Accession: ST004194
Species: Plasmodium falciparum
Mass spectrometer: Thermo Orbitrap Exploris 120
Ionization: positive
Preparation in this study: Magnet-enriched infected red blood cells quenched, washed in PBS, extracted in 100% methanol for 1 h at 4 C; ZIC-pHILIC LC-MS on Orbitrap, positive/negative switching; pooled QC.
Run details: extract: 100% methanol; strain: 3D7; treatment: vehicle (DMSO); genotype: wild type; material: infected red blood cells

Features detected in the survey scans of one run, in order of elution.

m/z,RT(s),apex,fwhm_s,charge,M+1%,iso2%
618.793,360,1.1e6,5,-,-,-
697.940,360,1.1e6,5,-,-,-
665.975,360,1.1e6,8,-,-,-
749.473,360,1.0e6,5,-,-,-
666.087,360,1.0e6,7,-,-,-
708.822,360,1.0e6,7,-,-,-
442.327,360,1.0e6,5,-,-,-
646.631,360,9.8e5,5,-,-,-
681.097,360,9.7e5,4,3,114,-
113.337,360,9.4e5,6,-,-,-
759.476,360,9.3e5,6,-,-,-
744.579,360,9.0e5,6,-,-,-
640.496,360,8.5e5,8,-,-,-
802.126,360,8.4e5,6,-,-,-
482.360,360,7.3e5,6,-,-,-
711.247,360,7.0e5,7,-,-,-
660.691,360,6.6e5,9,-,-,-
651.523,360,6.2e5,7,-,-,-
623.495,360,6.1e5,5,-,-,-
754.252,360,6.0e5,6,-,-,-
675.924,360,5.7e5,10,-,-,-
652.778,360,5.2e5,6,-,-,-
676.329,361,2.6e6,4,-,-,-
680.329,361,2.6e6,5,2,71,-
209.165,361,2.5e6,5,-,-,-
651.412,361,2.4e6,6,1,64,-
685.032,361,2.4e6,5,-,-,-
774.485,361,2.3e6,5,-,-,-
698.140,361,2.3e6,4,-,-,-
658.415,361,2.2e6,5,2,74,-
676.428,361,2.1e6,5,-,-,-
724.788,361,2.1e6,5,-,-,-
698.239,361,2.0e6,6,-,-,-
676.027,361,1.9e6,5,-,-,-
645.308,361,1.8e6,6,-,-,-
661.197,361,1.8e6,5,-,-,-
690.769,361,1.7e6,7,-,-,-
671.091,361,1.6e6,8,-,-,-
684.829,361,1.6e6,6,-,-,-
758.224,361,1.6e6,5,-,-,-
667.120,361,1.6e6,5,2,43,-
719.896,361,1.6e6,8,-,-,-
641.741,361,1.5e6,8,-,-,-
343.296,361,1.5e6,5,-,-,-
744.356,361,1.4e6,10,-,-,-
684.729,361,1.4e6,5,-,-,-
632.305,361,1.4e6,7,-,-,-
846.153,361,1.4e6,5,-,-,-
680.013,361,1.3e6,5,-,-,-
680.874,361,1.3e6,11,-,-,-
672.516,361,1.3e6,10,-,-,-
668.239,361,1.3e6,6,-,-,-
660.325,361,1.3e6,8,-,-,-
706.946,361,1.2e6,7,-,-,-
720.455,361,1.2e6,5,-,-,-
695.662,361,1.2e6,5,-,-,-
700.106,361,1.2e6,6,-,-,-
702.443,361,1.1e6,11,-,-,-
744.468,361,1.1e6,8,-,-,-
685.989,361,1.1e6,9,-,-,-
739.464,361,1.1e6,8,-,-,-
768.704,361,1.0e6,8,-,-,-
695.506,361,9.8e5,5,-,-,-
739.241,361,9.8e5,6,-,-,-
566.428,361,9.6e5,5,2,71,-
664.331,361,9.6e5,9,-,-,-
686.430,361,6.7e5,5,-,-,-
612.390,361,6.1e5,6,-,-,-
700.442,362,2.8e6,6,-,-,-
636.334,362,2.3e6,3,-,-,-
694.039,362,2.3e6,6,-,-,-
702.542,362,2.1e6,6,-,-,-
700.329,362,1.9e6,7,-,-,-
598.417,362,1.9e6,4,-,-,-
680.730,362,1.9e6,5,-,-,-
663.019,362,1.8e6,5,-,-,-
668.515,362,1.8e6,5,-,-,-
720.008,362,1.7e6,5,-,-,-
228.173,362,1.7e6,5,-,-,-
203.085,362,1.6e6,5,-,-,-
671.524,362,1.6e6,10,-,-,-
645.108,362,1.6e6,6,2,78,-
656.506,362,1.5e6,8,-,-,-
717.467,362,1.5e6,8,1,51,-
469.338,362,1.5e6,8,-,-,-
315.134,362,1.4e6,3,-,-,-
706.844,362,1.4e6,6,-,-,-
526.314,362,1.4e6,4,-,-,-
632.400,362,1.3e6,8,-,-,-
77.394,362,1.3e6,5,-,-,-
640.706,362,1.2e6,5,-,-,-
130.086,362,1.1e6,5,-,-,-
759.253,362,1.1e6,6,-,-,-
640.805,362,1.1e6,7,-,-,-
597.433,362,1.1e6,4,-,-,-
654.014,362,1.1e6,7,2,96,-
680.929,362,1.0e6,8,-,-,-
774.610,362,1.0e6,5,-,-,-
356.327,362,9.5e5,6,-,-,-
485.334,362,9.0e5,4,-,-,-
239.139,362,8.5e5,90,-,-,-
719.788,362,5.1e5,11,-,-,-
227.677,363,2.9e6,5,-,-,-
371.265,363,2.8e6,4,-,-,-
174.055,363,2.7e6,4,-,-,-
203.139,363,2.5e6,5,-,-,-
304.300,363,2.4e6,15,1,20,-
372.249,363,2.4e6,5,-,-,-
157.035,363,1.5e6,7,-,-,-
79.023,363,1.2e6,4,-,-,-
361.140,363,1.1e6,4,-,-,-
710.114,363,9.7e5,10,-,-,-
97.040,364,2.8e6,5,-,-,-
167.093,364,2.5e6,5,-,-,-
526.372,364,1.9e6,6,2,92,-
412.797,364,1.4e6,5,-,-,-
263.096,364,9.3e5,5,-,-,-
348.257,364,6.3e5,4,-,-,-
459.271,364,5.8e5,5,-,-,-
297.156,364,5.1e5,6,-,-,-
615.180,365,7.5e5,12,-,-,-
126.066,365,7.3e5,7,-,-,-
784.586,365,6.3e5,23,-,-,-
746.570,365,6.2e5,18,-,-,-
735.574,365,3.9e5,23,-,-,-
1032.367,365,2.5e5,7,-,-,-
148.097,365,2.5e5,8,-,-,-
789.620,366,1.3e6,24,-,-,-
299.081,366,9.8e5,7,-,-,-
814.688,366,6.8e5,23,-,-,-
178.144,366,6.8e5,21,-,-,-
163.042,366,6.0e5,6,-,-,-
314.280,366,5.6e5,17,-,-,-
817.707,366,3.3e5,33,-,-,-
300.204,366,2.7e5,22,-,-,-
732.554,367,7.2e5,22,-,-,-
704.578,367,3.8e5,15,-,-,-
74.060,367,3.7e5,6,-,-,-
84.510,367,3.6e5,22,-,-,-
808.585,367,3.4e5,10,-,-,-
810.600,367,2.1e5,29,-,-,-
117.139,367,1.5e6,56,-,-,-
400.244,367,6.8e5,102,-,-,-
710.002,367,3.4e5,6,-,-,-
775.604,367,2.3e5,22,-,-,-
212.101,367,2.2e5,12,-,-,-
147.076,368,1.1e6,12,-,-,-
383.218,368,6.0e5,97,-,-,-
442.266,369,6.6e5,12,-,-,-
782.569,369,6.5e5,33,-,-,-
645.308,369,4.0e5,10,-,-,-
694.038,369,3.1e5,5,-,-,-
340.774,369,2.7e5,11,-,-,-
787.605,370,6.6e5,23,-,-,-
790.560,370,2.3e5,26,-,-,-
207.124,371,4.3e5,99,-,-,-
663.120,371,3.9e5,7,-,-,-
257.149,371,3.6e5,48,-,-,-
101.071,371,3.3e5,15,-,-,-
334.174,371,3.0e5,14,-,-,-
213.094,371,2.8e5,7,-,-,-
644.226,371,2.3e5,10,-,-,-
662.919,372,4.9e5,4,-,-,-
676.228,372,3.2e5,17,-,-,-
788.672,372,2.3e5,26,-,-,-
139.050,373,5.4e5,16,-,-,-
698.040,373,3.7e5,9,-,-,-
783.573,373,2.9e5,30,-,-,-
640.805,373,2.6e5,8,-,-,-
843.731,373,2.3e5,44,-,-,-
146.980,374,1.2e6,101,-,-,-
229.155,374,1.1e6,27,-,-,-
244.263,374,3.3e5,22,-,-,-
695.549,374,2.3e5,5,-,-,-
256.300,374,2.3e5,20,-,-,-
271.075,375,1.0e6,15,1,16,-
516.401,375,2.4e5,22,-,-,-
252.109,376,5.5e5,14,-,-,-
382.180,376,4.0e5,16,-,-,-
414.292,376,2.2e5,9,-,-,-
162.149,377,1.2e6,40,-,-,-
663.019,377,2.6e5,6,-,-,-
259.202,378,9.6e5,32,-,-,-
680.430,378,4.6e5,15,-,-,-
649.511,378,3.3e5,7,-,-,-
652.412,378,3.1e5,6,-,-,-
213.094,378,2.3e5,7,-,-,-
134.081,378,2.1e5,11,-,-,-
124.039,379,1.4e6,13,-,-,-
279.134,379,3.2e5,18,-,-,-
144.982,380,2.3e6,22,-,-,-
189.123,380,1.7e6,34,-,-,-
340.249,380,5.2e5,22,-,-,-
340.241,380,3.0e5,20,-,-,-
176.128,380,3.0e5,25,-,-,-
184.144,380,3.0e5,98,-,-,-
632.401,380,2.8e5,11,-,-,-
644.408,380,2.5e5,17,-,-,-
72.081,381,1.2e6,48,-,-,-
74.096,381,8.6e5,42,-,-,-
